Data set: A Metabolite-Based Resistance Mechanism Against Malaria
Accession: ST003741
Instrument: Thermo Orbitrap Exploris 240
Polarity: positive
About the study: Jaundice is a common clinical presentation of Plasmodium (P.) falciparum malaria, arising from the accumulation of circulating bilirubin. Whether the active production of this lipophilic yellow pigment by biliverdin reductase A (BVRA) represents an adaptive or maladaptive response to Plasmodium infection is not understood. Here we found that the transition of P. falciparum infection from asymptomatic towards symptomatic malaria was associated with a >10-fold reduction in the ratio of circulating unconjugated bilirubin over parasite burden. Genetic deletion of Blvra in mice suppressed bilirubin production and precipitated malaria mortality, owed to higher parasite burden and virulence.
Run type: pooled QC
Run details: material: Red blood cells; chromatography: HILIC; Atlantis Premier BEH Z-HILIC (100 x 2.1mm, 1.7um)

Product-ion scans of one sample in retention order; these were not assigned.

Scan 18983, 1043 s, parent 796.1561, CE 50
dominant [> 50 %]: m/z 110.071; 129.102
intermediate [10–50 %]: m/z 84.081; 86.097; 120.081

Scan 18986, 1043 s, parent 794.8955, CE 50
dominant [> 50 %]: m/z 118.140; 128.824; 316.664; 427.907; 507.599

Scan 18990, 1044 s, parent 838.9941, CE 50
dominant [> 50 %]: m/z 110.072; 288.170
intermediate [10–50 %]: m/z 129.103; 442.102

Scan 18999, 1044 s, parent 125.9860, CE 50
dominant [> 50 %]: m/z 84.960; 108.044
intermediate [10–50 %]: m/z 92.041

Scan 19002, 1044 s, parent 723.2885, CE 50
dominant [> 50 %]: m/z 971.522; 1319.228; 3073.208; 3543.311; 5131.306

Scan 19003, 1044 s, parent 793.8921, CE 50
dominant [> 50 %]: m/z 89.017; 228.428; 425.332

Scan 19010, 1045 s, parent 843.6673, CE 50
dominant [> 50 %]: m/z 656.374; 839.938

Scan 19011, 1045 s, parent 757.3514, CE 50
dominant [> 50 %]: m/z 646.011

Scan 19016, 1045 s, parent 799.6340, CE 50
dominant [> 50 %]: m/z 593.659; 706.040

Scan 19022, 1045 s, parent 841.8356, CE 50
dominant [> 50 %]: m/z 654.368; 814.429
intermediate [10–50 %]: m/z 553.309

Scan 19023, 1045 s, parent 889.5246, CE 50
dominant [> 50 %]: m/z 110.071
intermediate [10–50 %]: m/z 129.102; 334.108; 566.860

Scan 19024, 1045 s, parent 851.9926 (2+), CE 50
dominant [> 50 %]: m/z 190.679; 289.235; 356.593; 568.174; 1689.951
